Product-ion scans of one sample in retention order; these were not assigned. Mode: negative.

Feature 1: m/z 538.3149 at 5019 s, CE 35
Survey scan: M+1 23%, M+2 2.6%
{"data": {"478.360": 10000}}

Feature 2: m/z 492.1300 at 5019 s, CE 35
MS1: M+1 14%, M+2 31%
{"data": {"454.223": 4224,"455.249": 2600,"456.231": 10000}}

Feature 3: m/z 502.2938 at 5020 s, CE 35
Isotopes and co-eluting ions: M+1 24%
{"data": {"305.299": 10000}}

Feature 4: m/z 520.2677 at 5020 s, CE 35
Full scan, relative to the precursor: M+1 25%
{"data": {"152.921": 1077,"433.293": 8398,"434.364": 10000,"467.486": 427,"477.109": 438,"485.184": 1290}}

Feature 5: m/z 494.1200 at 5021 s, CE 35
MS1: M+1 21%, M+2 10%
{"data": {"455.401": 1499,"456.240": 10000,"457.431": 4248,"458.296": 7036}}

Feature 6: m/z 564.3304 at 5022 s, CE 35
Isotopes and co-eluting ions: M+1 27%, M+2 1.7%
{"data": {"504.351": 10000}}

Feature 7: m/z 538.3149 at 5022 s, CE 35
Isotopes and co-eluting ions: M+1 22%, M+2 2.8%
{"data": {"478.339": 10000,"501.969": 485}}

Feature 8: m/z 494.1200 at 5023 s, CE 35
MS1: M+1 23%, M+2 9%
{"data": {"455.221": 1670,"456.222": 10000,"457.181": 2661,"458.184": 7310}}

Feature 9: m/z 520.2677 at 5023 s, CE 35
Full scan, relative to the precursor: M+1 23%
{"data": {"152.956": 927,"433.263": 10000,"434.300": 4724,"485.314": 477}}

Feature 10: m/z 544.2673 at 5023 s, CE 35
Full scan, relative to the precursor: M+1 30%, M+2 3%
{"data": {"152.897": 551,"457.349": 10000,"492.587": 869}}

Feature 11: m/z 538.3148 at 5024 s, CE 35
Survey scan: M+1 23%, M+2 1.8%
{"data": {"478.339": 10000,"502.131": 453}}

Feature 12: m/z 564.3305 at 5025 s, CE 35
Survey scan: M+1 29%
{"data": {"504.395": 10000}}

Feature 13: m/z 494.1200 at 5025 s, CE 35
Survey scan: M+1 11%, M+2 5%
{"data": {"455.333": 1367,"456.224": 10000,"457.301": 3228,"458.215": 6055}}

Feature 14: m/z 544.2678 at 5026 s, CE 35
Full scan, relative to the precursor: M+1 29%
{"data": {"448.315": 537,"457.251": 10000,"492.435": 1425,"493.512": 620,"508.310": 406}}

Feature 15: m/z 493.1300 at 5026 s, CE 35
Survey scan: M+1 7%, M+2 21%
{"data": {"224.090": 632,"403.315": 434,"454.163": 4114,"455.232": 5688,"456.240": 9961,"457.252": 10000}}

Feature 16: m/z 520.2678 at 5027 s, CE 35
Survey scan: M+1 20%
{"data": {"152.979": 687,"433.342": 10000,"484.104": 978}}

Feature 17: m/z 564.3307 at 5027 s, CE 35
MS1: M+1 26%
{"data": {"504.324": 10000}}

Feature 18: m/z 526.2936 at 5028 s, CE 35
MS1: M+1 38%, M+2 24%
{"data": {"285.298": 2808,"329.368": 10000,"466.559": 834}}

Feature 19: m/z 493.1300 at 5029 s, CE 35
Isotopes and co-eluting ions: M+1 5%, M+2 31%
{"data": {"454.249": 4268,"455.246": 2424,"456.232": 10000,"457.293": 5342}}

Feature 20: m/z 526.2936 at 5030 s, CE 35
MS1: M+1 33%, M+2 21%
{"data": {"279.333": 541,"285.351": 2537,"329.332": 10000,"466.348": 971}}

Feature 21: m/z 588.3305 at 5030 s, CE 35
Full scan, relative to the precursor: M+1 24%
{"data": {"528.315": 10000}}

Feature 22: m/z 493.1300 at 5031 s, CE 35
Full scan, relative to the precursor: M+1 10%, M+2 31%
{"data": {"454.241": 4539,"455.268": 2401,"456.223": 10000,"457.222": 4541}}

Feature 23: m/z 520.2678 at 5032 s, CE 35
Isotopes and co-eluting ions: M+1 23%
{"data": {"152.874": 760,"433.288": 10000,"484.101": 960}}

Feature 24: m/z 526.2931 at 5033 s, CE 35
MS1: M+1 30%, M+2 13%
{"data": {"279.285": 643,"285.314": 2805,"329.285": 10000,"466.491": 971}}

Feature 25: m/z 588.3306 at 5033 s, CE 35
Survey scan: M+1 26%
{"data": {"528.314": 10000}}

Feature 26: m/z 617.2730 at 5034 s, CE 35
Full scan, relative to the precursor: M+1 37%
{"data": {"221.212": 648,"222.811": 789,"241.092": 8359,"286.972": 774,"301.288": 10000,"315.111": 6660,"437.150": 8916,"455.349": 843,"498.124": 1067,"571.336": 3799,"573.424": 1362,"581.231": 1198,"582.246": 841,"599.051": 858}}

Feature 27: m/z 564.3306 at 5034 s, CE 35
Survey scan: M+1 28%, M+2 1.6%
{"data": {"504.315": 10000,"505.289": 4658}}

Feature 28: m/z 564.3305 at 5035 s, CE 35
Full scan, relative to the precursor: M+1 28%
{"data": {"504.386": 10000,"505.346": 4561}}

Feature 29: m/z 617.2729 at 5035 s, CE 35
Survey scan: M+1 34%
{"data": {"223.213": 512,"241.071": 5635,"301.303": 8999,"315.192": 6562,"437.292": 10000,"527.233": 692,"530.349": 615,"543.589": 660,"549.432": 584,"555.792": 611,"571.246": 472,"573.170": 1266,"580.922": 800,"599.134": 851}}

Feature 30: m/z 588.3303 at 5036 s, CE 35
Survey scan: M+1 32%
{"data": {"303.365": 489,"527.747": 1008,"528.420": 10000}}

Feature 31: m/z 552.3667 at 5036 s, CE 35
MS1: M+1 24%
{"data": {"221.874": 493,"456.270": 1130,"492.454": 10000,"515.985": 512}}

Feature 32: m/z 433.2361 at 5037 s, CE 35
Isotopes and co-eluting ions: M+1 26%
{"data": {"152.923": 10000,"171.001": 740,"284.964": 557,"388.353": 518,"389.457": 580,"391.392": 1962,"415.111": 1235}}

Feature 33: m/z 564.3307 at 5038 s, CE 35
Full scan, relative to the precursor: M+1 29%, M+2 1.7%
{"data": {"395.377": 423,"504.411": 2279,"505.273": 10000,"547.420": 790,"550.180": 1400}}

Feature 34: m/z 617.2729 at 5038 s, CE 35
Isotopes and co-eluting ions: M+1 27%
{"data": {"241.151": 3528,"257.243": 3433,"301.211": 10000,"315.179": 4321,"437.066": 6221,"492.301": 693,"542.236": 636,"544.683": 417,"569.975": 476,"571.304": 577,"581.364": 464,"582.237": 445,"584.489": 757,"599.439": 676}}

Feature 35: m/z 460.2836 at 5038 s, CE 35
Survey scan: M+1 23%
{"data": {"196.047": 10000,"263.319": 710,"399.326": 7832,"422.031": 555,"446.104": 453}}

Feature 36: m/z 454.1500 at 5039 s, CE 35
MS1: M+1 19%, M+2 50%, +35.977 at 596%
{"data": {"200.786": 10000,"201.829": 417,"255.304": 731,"407.356": 1337,"419.288": 407,"435.291": 595,"439.266": 2791}}

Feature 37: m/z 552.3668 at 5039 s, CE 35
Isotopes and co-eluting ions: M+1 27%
{"data": {"221.930": 508,"456.232": 859,"492.428": 10000}}

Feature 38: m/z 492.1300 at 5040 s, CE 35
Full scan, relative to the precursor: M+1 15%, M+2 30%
{"data": {"454.203": 4797,"455.265": 3098,"456.212": 10000}}

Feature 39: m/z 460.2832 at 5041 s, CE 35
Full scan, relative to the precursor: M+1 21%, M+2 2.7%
{"data": {"139.898": 903,"196.065": 10000,"263.276": 543,"399.276": 9878,"417.463": 651,"424.091": 478}}

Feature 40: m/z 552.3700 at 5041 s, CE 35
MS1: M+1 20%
{"data": {"221.791": 558,"456.222": 622,"492.520": 10000,"516.105": 436}}

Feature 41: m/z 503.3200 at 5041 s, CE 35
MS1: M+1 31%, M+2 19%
{"data": {"217.207": 1022,"277.116": 10000,"305.266": 895,"306.340": 1884,"466.868": 406,"468.174": 3423}}

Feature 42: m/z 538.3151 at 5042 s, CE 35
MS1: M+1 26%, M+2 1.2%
{"data": {"478.454": 5752,"479.347": 10000,"503.127": 834,"521.269": 407}}

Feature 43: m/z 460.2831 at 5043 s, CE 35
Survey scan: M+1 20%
{"data": {"139.904": 533,"196.083": 9785,"263.300": 643,"399.319": 10000,"417.344": 450}}

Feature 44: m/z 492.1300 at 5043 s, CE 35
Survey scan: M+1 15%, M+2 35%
{"data": {"454.246": 5005,"455.253": 2700,"456.192": 10000}}

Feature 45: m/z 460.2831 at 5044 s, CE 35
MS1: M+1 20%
{"data": {"139.886": 723,"196.013": 10000,"197.095": 668,"399.311": 6641,"400.335": 1893,"417.316": 446}}

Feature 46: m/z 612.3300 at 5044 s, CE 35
{"data": {"552.329": 10000}}

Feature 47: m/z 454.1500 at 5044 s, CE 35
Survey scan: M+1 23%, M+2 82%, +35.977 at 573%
{"data": {"200.913": 10000,"256.191": 900,"257.107": 401,"407.451": 919,"418.272": 525,"419.208": 613,"435.400": 410,"439.186": 3850}}

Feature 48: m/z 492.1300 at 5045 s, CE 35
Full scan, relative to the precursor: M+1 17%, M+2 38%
{"data": {"454.235": 4395,"455.316": 3044,"456.211": 10000}}

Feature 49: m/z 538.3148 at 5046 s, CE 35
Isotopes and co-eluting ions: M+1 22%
{"data": {"478.370": 10000,"502.148": 532}}

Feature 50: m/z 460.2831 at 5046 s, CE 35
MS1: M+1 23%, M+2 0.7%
{"data": {"139.992": 531,"169.138": 439,"195.974": 10000,"197.094": 496,"263.236": 588,"399.271": 7236,"400.275": 2389}}

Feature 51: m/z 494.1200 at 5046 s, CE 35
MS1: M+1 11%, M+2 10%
{"data": {"455.242": 1832,"456.251": 10000,"457.195": 4189,"458.198": 6118}}

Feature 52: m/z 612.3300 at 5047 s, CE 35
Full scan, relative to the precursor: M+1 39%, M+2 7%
{"data": {"552.367": 10000}}

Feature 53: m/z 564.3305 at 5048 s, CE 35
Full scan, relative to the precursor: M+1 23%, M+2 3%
{"data": {"504.345": 10000}}

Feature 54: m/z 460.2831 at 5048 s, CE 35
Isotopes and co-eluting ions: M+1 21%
{"data": {"140.021": 620,"196.003": 10000,"197.105": 451,"263.264": 431,"399.299": 7739,"400.284": 1921}}

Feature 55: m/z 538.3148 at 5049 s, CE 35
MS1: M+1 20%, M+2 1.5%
{"data": {"478.340": 10000,"500.149": 434,"502.076": 1158}}

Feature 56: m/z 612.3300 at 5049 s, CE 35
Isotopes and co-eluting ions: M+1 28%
{"data": {"552.367": 10000}}

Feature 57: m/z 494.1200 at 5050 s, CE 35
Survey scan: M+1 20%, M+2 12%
{"data": {"455.308": 1116,"456.289": 10000,"457.253": 2463,"458.172": 5796}}

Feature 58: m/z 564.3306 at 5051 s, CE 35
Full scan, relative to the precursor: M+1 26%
{"data": {"504.378": 10000}}

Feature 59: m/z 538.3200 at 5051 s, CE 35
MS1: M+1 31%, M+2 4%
{"data": {"478.303": 10000,"502.162": 817}}

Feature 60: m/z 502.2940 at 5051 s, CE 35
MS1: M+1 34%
{"data": {"305.300": 10000}}

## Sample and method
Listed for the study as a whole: food metagenome, blank sample
Acquired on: LTQ-FT (Thermo Fisher Scientific)
Sample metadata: organism: food metagenome; food: Pork sausage Vienna
Dataset: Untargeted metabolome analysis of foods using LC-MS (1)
